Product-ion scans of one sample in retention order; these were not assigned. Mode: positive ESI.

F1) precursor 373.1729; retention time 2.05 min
118.0847 5
130.0505 6
130.0867 3
136.0913 4
143.0696 3
144.0799 4
160.0664 3
198.1358 3
207.1247 5
211.0824 5
212.8362 4
227.1751 5
234.0716 4
235.1173 4
237.1245 6
237.1464 3
243.1327 5
243.1498 5
253.1322 5
265.1095 3
271.1405 4
273.2645 3
281.0662 5
283.1370 30
284.1419 5
292.1262 7
311.1843 6
317.1180 3
335.1409 4
353.1822 5
354.1627 4
359.3019 4
363.1184 5
371.1148 4
371.1919 81
373.1722 100

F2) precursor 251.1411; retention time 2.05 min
84.0842 5
95.0848 5
107.0643 6
114.0566 5
122.0986 5
129.0724 5
137.0715 8
138.0550 6
143.0860 6
153.0333 5
160.0357 5
160.0846 5
165.9777 6
172.0478 6
174.0592 5
176.1045 8
188.0397 5
188.1624 5
189.0865 4
192.0935 5
199.1107 4
201.0612 5
203.0651 5
204.0625 9
205.1370 6
207.0726 5
209.0532 5
210.1181 6
211.0371 6
214.1456 6
220.0365 5
228.0951 4
233.1365 5
234.1101 5
234.1364 6
251.1388 100

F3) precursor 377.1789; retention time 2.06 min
84.0448 18
86.0973 13
89.0348 9
130.0820 7
153.1113 8
164.0841 7
184.0677 7
187.0472 7
193.1095 7
195.1259 9
214.9944 8
216.9845 8
221.0639 7
222.0503 8
229.0066 7
230.1033 8
233.1245 14
234.1323 8
255.1127 10
259.0932 9
269.0894 7
269.1448 8
298.1199 9
301.0648 7
316.0661 8
325.0895 9
327.0941 8
339.1335 8
344.1065 7
349.1283 7
355.1035 7
360.1173 12
360.1556 10
375.1806 31
375.2403 8
377.1768 100

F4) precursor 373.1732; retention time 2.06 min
132.0585 3
154.0329 3
157.1046 3
160.0729 3
166.0525 3
177.1121 5
183.0868 7
198.1387 3
200.1047 3
202.0853 2
207.1211 2
210.1159 5
213.0982 2
221.1393 3
223.1221 4
227.0843 2
229.1658 4
238.0532 3
239.1355 3
240.1530 5
266.1030 4
273.1414 3
282.2258 3
283.1400 23
293.1635 3
296.1532 3
311.1656 3
318.0995 4
352.2035 3
354.1748 5
354.2033 3
357.1612 3
365.1962 3
371.1518 7
371.1938 46
373.1725 100

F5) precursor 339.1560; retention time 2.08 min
83.0440 5
96.0464 5
101.0574 6
120.0495 5
122.0222 11
122.0573 6
136.0829 6
149.0710 11
159.1129 4
162.0621 5
163.0900 12
174.0300 4
175.0866 4
183.0676 5
185.0517 7
193.1035 5
198.0714 5
210.0926 4
211.1028 8
217.0989 10
219.1052 6
221.0914 27
225.1273 7
239.1028 28
241.1665 5
261.8629 4
277.0833 6
277.1253 4
278.1961 5
279.0993 6
306.1509 6
320.1243 6
322.1010 6
337.1180 6
337.1682 9
339.1554 100

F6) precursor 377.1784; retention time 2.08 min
129.1031 7
133.0875 7
145.0758 7
145.1134 11
148.0631 7
150.0914 7
168.0763 13
175.0792 10
177.0554 7
178.0919 7
184.1357 8
186.1044 7
188.1125 7
188.9957 9
196.0081 7
196.0868 7
209.0924 9
230.1123 8
239.1285 7
241.1159 8
245.0353 8
245.1285 10
263.1535 10
278.1247 7
315.0509 8
324.1571 8
328.0538 7
334.1585 9
355.1340 7
356.0355 7
357.0671 7
360.1521 7
362.0945 8
375.1583 20
375.2010 9
377.1775 100

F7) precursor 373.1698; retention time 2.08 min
95.8842 3
119.0864 3
126.0911 4
130.0683 3
130.0856 4
146.0830 3
153.1271 3
179.1296 4
187.1061 3
200.1044 3
202.0752 3
217.0404 4
224.1021 3
239.1136 3
242.1018 5
244.1242 3
248.1167 3
253.1145 3
259.1265 4
260.0842 4
272.1164 3
281.1073 3
283.1415 22
298.1585 5
304.1689 3
324.0938 3
350.6934 3
351.3649 3
353.1827 3
355.1627 3
356.1572 5
357.0651 3
371.1402 3
371.1918 36
371.2343 5
373.1731 100

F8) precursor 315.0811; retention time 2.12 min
166.0940 3
171.0545 4
195.0527 5
196.0899 5
197.0720 11
198.0580 11
222.0655 15
223.0527 7
224.0735 6
225.0647 22
226.0708 7
236.0949 4
250.0598 17
251.0671 7
252.0778 100
253.0783 20
253.1140 3
260.0958 4
278.0551 33
279.0583 9
296.0667 37
296.1181 4
297.0763 3
297.1154 4
297.1475 12
313.1159 4
313.1841 8
315.0797 27

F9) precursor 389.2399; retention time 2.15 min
86.0966 30
114.0931 8
130.0666 7
132.0990 6
134.0574 7
159.1120 49
164.0910 6
165.0185 6
179.0963 7
184.0584 7
187.1099 7
194.0517 6
196.0928 7
200.1055 10
203.1412 40
210.0757 6
218.0461 6
246.0748 11
255.1771 8
257.0922 7
261.1354 9
268.1138 9
296.0785 7
297.1540 23
300.1859 30
306.0323 6
314.0490 6
326.1534 8
333.8231 7
337.1287 7
339.1636 13
361.0629 8
370.1451 11
371.1560 10
387.1034 7
387.1870 100

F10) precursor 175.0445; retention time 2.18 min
83.0855 1
88.9911 2
90.0580 2
98.0088 1
107.0190 1
110.0945 3
113.0379 3
114.9697 1
117.0378 2
118.9980 1
120.0271 5
124.0204 2
126.0443 13
129.0285 2
132.0463 3
132.9868 2
133.0353 6
135.0477 1
142.0373 5
145.0186 2
145.9972 1
146.0414 31
150.9949 1
151.0249 1
154.0401 1
155.0457 20
156.1037 2
158.9930 1
163.0298 3
170.0518 1
175.0444 100

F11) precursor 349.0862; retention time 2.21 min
121.0676 3
133.0173 2
144.1025 4
145.0283 2
158.0777 2
159.0322 3
161.1078 2
175.0255 3
177.0462 3
178.0446 2
180.0997 2
188.0728 5
190.1264 2
191.0882 3
195.0558 2
196.0953 2
206.0604 2
207.0495 3
221.0676 8
222.0791 2
225.1097 3
232.0968 3
235.1093 3
240.1426 2
247.0945 2
281.1393 2
287.1035 3
291.0809 6
303.1415 3
305.1074 3
315.1053 3
331.1241 4
331.1825 2
347.1317 6
347.1746 5
349.0874 100

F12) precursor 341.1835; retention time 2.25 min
83.0859 3
126.0899 23
158.1192 6
172.0968 96
180.0691 6
194.1187 3
198.0763 7
213.1220 3
224.1055 3
323.1726 4
339.1533 9
339.1917 5
341.1847 100

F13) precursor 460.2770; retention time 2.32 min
86.0976 100
100.0746 21
126.0539 20
149.0708 18
156.0790 19
159.1128 93
161.0932 20
163.0825 14
170.0802 19
185.1288 19
187.1065 76
188.1105 23
216.1299 16
240.1375 17
243.1401 20
251.1478 14
255.1734 15
259.1047 19
274.1763 91
275.1782 14
280.1228 18
300.1907 82
301.1852 27
327.2000 14
344.1559 18
371.2331 57
372.2290 14
396.1983 16
399.1228 16
423.1419 16
441.1805 19
441.2163 18
442.1458 16
458.2100 27
458.2556 18
460.2788 78

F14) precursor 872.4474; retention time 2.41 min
93.0690 5
127.0868 8
183.0871 5
205.0781 5
211.1092 5
212.1011 5
255.1601 5
277.1612 5
283.1667 10
311.1706 8
323.1721 5
327.1241 7
329.0127 5
357.1763 8
366.1449 6
368.1854 10
409.2117 5
422.2750 6
433.2204 6
441.1911 6
461.2390 13
491.2669 5
511.2417 6
511.2932 8
585.3433 8
615.3025 10
642.3523 6
669.1035 6
672.3315 16
673.3458 7
674.3273 5
675.3477 6
686.5262 6
696.3702 8
854.4359 7
872.4444 100

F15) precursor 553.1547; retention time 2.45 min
166.0884 4
181.1003 3
201.1276 3
238.1162 3
281.1575 4
282.1408 4
283.1137 4
305.1956 3
411.1787 4
473.1979 100
474.1976 16
475.2009 11
516.1790 3
529.7002 4
550.2248 6
550.2614 6
550.7619 3
551.1429 4
551.2414 5
553.1535 22

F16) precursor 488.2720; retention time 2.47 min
86.0992 14
132.1042 29
141.0673 11
143.1174 100
171.1112 37
179.1161 12
187.0709 18
189.1244 22
203.1038 19
214.1196 12
217.0816 12
245.1810 13
254.1494 22
255.1597 10
257.1263 11
272.1554 10
292.1166 11
300.1580 42
301.1514 11
303.1743 11
318.1657 54
319.1704 13
333.1327 11
357.1744 17
384.2559 23
404.8029 13
417.2424 24
441.1149 11
469.1760 11
469.2366 13
470.2694 17
485.1592 14
485.2530 11
486.2040 35
486.2664 20
488.2679 85

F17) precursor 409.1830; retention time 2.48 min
86.0965 4
103.1215 10
289.1564 4
349.1830 12
350.1939 3
373.0799 3
407.1877 100
409.1831 89

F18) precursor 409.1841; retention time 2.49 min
349.1834 12
407.1887 100
409.1884 7

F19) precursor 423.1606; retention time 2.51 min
363.1620 23
364.1655 4
421.1679 100

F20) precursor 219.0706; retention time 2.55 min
84.0809 2
86.9737 2
117.0378 2
120.0254 2
126.0419 4
130.0444 2
133.0318 2
135.0500 1
137.0944 1
139.0488 11
146.0423 13
148.0366 1
148.0571 5
152.0593 3
155.0497 3
156.0419 2
158.9950 2
159.0502 2
159.0869 1
161.0630 10
162.1127 1
163.0248 2
168.0556 24
173.1266 2
174.1007 2
177.0588 3
181.0652 9
188.0605 2
190.0668 31
191.0660 2
195.0394 1
196.0684 2
196.9576 2
197.1420 2
207.0549 4
219.0708 100

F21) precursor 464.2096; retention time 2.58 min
99.0413 2
102.0557 3
116.0685 3
164.0856 3
165.1077 2
174.1001 2
181.0976 2
189.1002 2
197.1289 2
201.1238 3
203.1023 3
209.0966 2
210.1338 2
215.1050 2
216.0799 2
225.1240 2
235.1020 2
237.1341 2
244.1286 3
259.1222 2
260.1521 2
275.1226 4
277.1067 3
320.1364 2
325.1614 3
344.1241 3
372.1941 2
397.1401 3
406.2073 10
407.2083 4
432.1973 2
446.2486 3
461.2164 2
462.1313 4
462.2093 4
464.2100 100

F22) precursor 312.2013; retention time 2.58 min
87.0394 6
101.0591 6
126.0952 6
131.0699 12
132.1003 7
133.0841 16
136.1156 20
146.0558 7
154.1232 24
155.0266 7
159.0786 20
163.0965 9
166.0855 15
169.0626 7
173.1064 8
177.1105 20
179.0319 8
181.0761 8
187.1023 11
192.0657 8
194.0703 9
196.0716 7
209.1030 11
219.1217 21
232.1107 8
247.1337 7
264.1308 8
265.1016 8
267.1427 12
270.1813 7
275.1039 8
293.1463 8
295.1732 10
298.1260 7
310.1186 13
312.1997 100

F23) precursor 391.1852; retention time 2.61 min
127.0517 3
137.0740 2
137.0862 3
150.0665 2
163.0768 2
171.1052 4
173.0712 4
173.1333 3
175.0866 3
185.0694 3
189.1234 4
200.0692 3
221.0265 2
223.1117 6
227.1130 3
228.1318 3
229.1554 4
233.1534 2
242.0710 3
245.1324 10
255.1166 4
257.0981 4
266.1336 3
273.1230 28
274.1224 5
277.1922 3
291.1335 4
345.1347 4
345.1678 4
351.2057 3
371.1265 3
373.1851 3
381.7030 3
389.1604 7
389.2314 3
391.1865 100

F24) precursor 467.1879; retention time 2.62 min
181.1031 2
187.1112 2
189.0444 3
207.0559 5
251.0941 2
261.1237 2
266.0959 2
276.1207 2
277.0970 3
324.1878 2
336.1482 2
349.1844 2
407.1905 11
408.1938 2
409.1761 3
449.2187 2
464.2048 4
465.1954 51
465.2697 2
467.1862 100

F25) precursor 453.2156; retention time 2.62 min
393.2093 12
451.2148 100
453.2192 4

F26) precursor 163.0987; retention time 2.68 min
82.0632 1
87.0417 1
92.9952 1
94.0645 1
107.0811 1
108.0801 2
109.0994 2
113.0540 1
115.0536 1
116.0600 1
117.0526 1
118.0684 1
120.0780 1
122.0985 1
127.0700 1
129.8977 1
132.0219 1
136.0813 1
136.1151 2
137.0550 1
139.9819 2
142.0577 1
145.0582 1
145.0777 1
151.0231 1
151.0611 2
158.0648 2
159.0706 2
160.0759 13
163.0999 100

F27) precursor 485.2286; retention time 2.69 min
180.1026 5
295.1547 4
423.2285 22
424.2328 9
467.2151 8
482.1657 5
482.2655 100
483.1669 4
483.2683 37
485.2295 7

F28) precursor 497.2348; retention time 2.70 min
117.0946 2
136.0731 5
144.0455 3
162.0520 3
163.0824 3
187.1079 2
191.0965 4
193.0866 4
199.1037 2
209.0761 2
231.0966 4
236.1097 3
242.0509 3
243.1397 3
280.1167 2
288.1607 3
311.1309 2
312.1237 3
332.1245 3
350.0728 2
352.1546 3
373.1974 3
377.6610 3
407.1778 3
420.2024 4
435.2164 4
437.1714 3
449.0882 3
454.0975 2
477.1772 3
482.1301 3
482.2252 3
494.1883 3
495.1247 3
495.2217 8
497.2363 100

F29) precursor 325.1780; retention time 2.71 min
126.0912 4
135.0924 6
150.0534 4
152.0700 6
156.1015 3
163.0863 30
164.0921 3
181.0973 100
182.1013 11
289.1550 14
290.1545 3
307.1697 11

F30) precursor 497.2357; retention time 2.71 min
437.2341 13
495.2416 100
497.2386 13

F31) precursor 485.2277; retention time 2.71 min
180.1030 3
423.2271 14
424.2320 3
467.2203 4
482.2656 100
483.2684 27
485.2274 4

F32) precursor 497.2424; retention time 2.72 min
437.2356 11
495.2413 100
497.2451 5

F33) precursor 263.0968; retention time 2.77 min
103.0403 5
115.0071 4
124.0309 2
126.0462 2
137.0379 2
139.0541 11
145.0173 3
146.0402 10
148.0583 3
151.0275 2
155.0463 13
159.0494 10
161.0651 16
163.0275 6
168.0550 18
177.0547 5
181.0383 4
181.0647 15
183.0775 3
185.0734 2
189.0423 3
190.0681 11
195.0514 3
196.0771 2
203.0762 24
205.0942 2
207.0541 8
212.0817 18
221.0708 4
225.0894 16
233.0704 3
234.0925 8
240.0990 9
247.0885 2
251.0774 5
263.0968 100

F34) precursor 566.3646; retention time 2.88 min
89.0597 25
133.0858 28
177.1127 13
221.1393 4
547.3329 60
548.3354 15
564.3590 100
566.3659 6

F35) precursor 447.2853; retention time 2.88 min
86.0986 4
87.0432 6
101.0603 4
122.0296 3
130.0681 3
166.0907 4
173.0900 6
185.1647 6
187.1451 3
191.0807 4
195.1234 4
203.1166 3
205.0879 3
213.1543 4
216.1476 4
222.1289 4
233.1481 11
260.0413 3
289.1208 3
313.1818 3
314.1989 3
319.1741 3
321.1709 4
388.6809 3
389.1881 5
402.2790 3
403.2182 4
412.1629 3
427.3017 4
429.2279 6
429.2852 4
430.1252 3
432.2188 4
445.2017 8
445.2516 3
447.2854 100

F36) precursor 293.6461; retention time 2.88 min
83.0863 15
86.0955 34
89.0595 31
115.0683 15
115.0917 18
131.0258 15
139.0520 17
142.0290 16
144.0456 15
144.0746 16
145.0194 29
160.0782 20
161.0652 29
163.0731 23
163.1309 15
174.0740 32
183.0793 38
187.0266 20
188.0949 16
190.0819 22
207.0528 25
208.0173 16
211.0621 17
215.0240 15
227.1055 29
233.0721 50
249.1192 68
249.1617 24
251.0785 18
251.1250 20
262.1656 17
263.1367 19
271.1309 100
272.1349 16
277.0953 76
292.1321 21

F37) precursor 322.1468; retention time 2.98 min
89.0621 5
103.0395 5
126.0885 15
136.0760 47
139.0528 4
163.0891 9
164.0697 100
168.0524 5
174.0752 3
177.1091 4
179.0879 3
181.0579 4
182.0806 52
183.0802 7
196.1010 3
203.0738 5
227.1057 6
258.1012 4
276.1373 3
304.1378 4
304.1558 4
320.1530 4
322.1460 58

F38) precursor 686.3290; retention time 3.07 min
569.3159 16
570.3178 4
627.3210 64
628.3221 17
629.3227 4
683.3751 4
686.3291 100

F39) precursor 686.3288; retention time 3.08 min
569.3146 22
570.3173 5
627.3204 67
628.3239 20
629.3268 4
683.3782 3
686.3295 100

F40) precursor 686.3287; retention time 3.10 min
103.0375 2
569.3138 18
570.3176 7
627.3200 59
628.3245 16
629.3279 4
683.3768 4
686.3287 100

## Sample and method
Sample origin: Homo sapiens
Instrument: maXis
Study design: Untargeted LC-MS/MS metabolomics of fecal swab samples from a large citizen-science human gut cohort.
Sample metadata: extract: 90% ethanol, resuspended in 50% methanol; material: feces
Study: AmericanGut3K dataset
Keywords: Fecal
